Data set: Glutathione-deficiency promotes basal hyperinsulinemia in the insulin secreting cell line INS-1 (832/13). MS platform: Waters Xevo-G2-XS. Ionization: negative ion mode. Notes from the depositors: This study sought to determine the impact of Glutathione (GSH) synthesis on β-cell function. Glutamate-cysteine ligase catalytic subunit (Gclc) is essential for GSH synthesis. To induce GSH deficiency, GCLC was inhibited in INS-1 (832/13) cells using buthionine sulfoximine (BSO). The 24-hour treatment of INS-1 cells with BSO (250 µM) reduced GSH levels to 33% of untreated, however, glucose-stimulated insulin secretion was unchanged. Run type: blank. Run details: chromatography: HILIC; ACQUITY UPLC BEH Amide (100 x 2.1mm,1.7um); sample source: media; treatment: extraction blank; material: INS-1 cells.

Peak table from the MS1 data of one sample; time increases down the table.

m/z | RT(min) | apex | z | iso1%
1084.011 | 5.07 | 6.6e3 | - | -
1158.980 | 5.07 | 6.5e3 | - | -
930.004 | 5.07 | 4.9e3 | - | -
839.019 | 5.07 | 4.7e3 | - | -
591.996 | 5.07 | 4.2e3 | - | -
1087.992 | 5.07 | 4.0e3 | - | -
1085.035 | 5.07 | 3.5e3 | - | -
1071.023 | 5.07 | 2.9e3 | - | -
534.015 | 5.08 | 3.5e4 | - | -
616.020 | 5.08 | 3.3e4 | - | -
370.010 | 5.08 | 2.3e4 | - | -
288.008 | 5.08 | 1.9e4 | - | -
780.024 | 5.08 | 1.8e4 | - | -
390.034 | 5.08 | 1.2e4 | - | -
1026.023 | 5.08 | 9.8e3 | - | -
206.004 | 5.08 | 7.1e3 | - | -
124.000 | 5.08 | 5.8e3 | - | -
684.008 | 5.08 | 5.6e3 | - | -
1180.039 | 5.08 | 1.6e4 | - | -
944.018 | 5.08 | 9.9e3 | - | -
1190.018 | 5.08 | 7.2e3 | - | -
868.043 | 5.08 | 6.2e3 | - | -
540.026 | 5.08 | 4.5e3 | - | -
731.017 | 5.08 | 3.0e3 | - | -
985.512 | 5.08 | 2.9e3 | - | -
225.025 | 5.09 | 1.3e4 | - | -
862.021 | 5.09 | 1.2e4 | - | -
1091.986 | 5.09 | 4.0e3 | - | -
637.041 | 5.09 | 3.6e3 | - | -
1184.996 | 5.09 | 3.4e3 | - | -
1138.016 | 5.09 | 2.9e3 | - | -
675.026 | 5.09 | 6.8e3 | - | -
511.018 | 5.09 | 6.1e3 | - | -
702.286 | 5.09 | 3.6e3 | - | -
1130.039 | 5.09 | 3.2e3 | - | -
649.013 | 5.09 | 3.0e3 | - | -
860.970 | 5.10 | 4.2e3 | - | -
1021.000 | 5.10 | 3.5e3 | - | -
945.025 | 5.10 | 3.0e3 | - | -
658.996 | 5.10 | 7.4e3 | - | -
1184.011 | 5.10 | 6.8e3 | - | -
958.980 | 5.10 | 5.9e3 | - | -
808.996 | 5.10 | 4.8e3 | - | -
1060.011 | 5.10 | 3.5e3 | - | -
206.006 | 5.10 | 3.5e3 | - | -
478.973 | 5.10 | 3.2e3 | - | -
539.020 | 5.11 | 3.7e4 | 1 | 14
470.438 | 5.11 | 2.4e4 | - | -
388.327 | 5.11 | 2.3e4 | - | -
719.052 | 5.11 | 5.5e3 | - | -
921.035 | 5.11 | 3.9e3 | - | -
61.291 | 5.11 | 3.9e3 | - | -
429.014 | 5.11 | 3.2e3 | - | -
281.110 | 5.12 | 1.3e4 | - | -
251.097 | 5.12 | 1.0e4 | - | -
1020.009 | 5.12 | 5.4e3 | - | -
1103.005 | 5.12 | 3.5e3 | - | -
855.993 | 5.12 | 3.4e3 | - | -
217.106 | 5.12 | 4.0e3 | - | -
1176.016 | 5.12 | 3.0e3 | - | -
875.983 | 5.13 | 4.3e3 | - | -
783.309 | 5.13 | 3.4e4 | - | -
865.331 | 5.13 | 1.7e4 | - | -
701.503 | 5.13 | 1.6e4 | - | -
947.346 | 5.13 | 1.2e4 | - | -
853.021 | 5.13 | 7.7e3 | - | -
1070.020 | 5.13 | 6.9e3 | - | -
920.007 | 5.13 | 6.5e3 | - | -
1029.368 | 5.13 | 4.3e3 | - | -
1085.023 | 5.13 | 4.2e3 | - | -
1190.518 | 5.13 | 3.9e3 | - | -
1159.547 | 5.13 | 3.7e3 | - | -
1130.022 | 5.13 | 3.4e3 | - | -
1166.559 | 5.13 | 3.4e3 | 2 | 123
1186.035 | 5.13 | 3.1e3 | - | -
1151.024 | 5.14 | 2.7e4 | 1 | 26
622.027 | 5.14 | 7.8e3 | - | -
643.988 | 5.14 | 4.7e3 | - | -
246.981 | 5.14 | 4.2e3 | - | -
1003.031 | 5.14 | 3.6e3 | - | -
1161.006 | 5.14 | 3.1e3 | - | -
997.004 | 5.14 | 2.9e3 | - | -
988.018 | 5.14 | 5.2e3 | - | -
801.046 | 5.14 | 4.5e3 | - | -
495.005 | 5.14 | 4.4e3 | - | -
634.293 | 5.14 | 3.4e3 | - | -
1031.044 | 5.15 | 3.6e4 | - | -
704.031 | 5.15 | 1.0e4 | - | -
619.141 | 5.15 | 1.0e4 | - | -
1166.021 | 5.15 | 7.3e3 | - | -
1196.048 | 5.15 | 6.8e3 | - | -
868.035 | 5.15 | 6.7e3 | - | -
1002.005 | 5.15 | 6.0e3 | - | -
942.968 | 5.15 | 5.1e3 | - | -
839.034 | 5.15 | 4.4e3 | - | -
978.003 | 5.15 | 4.2e3 | - | -
1171.023 | 5.15 | 3.6e3 | - | -
1067.513 | 5.15 | 3.3e3 | - | -
719.044 | 5.15 | 6.6e3 | - | -
1158.974 | 5.15 | 4.6e3 | - | -
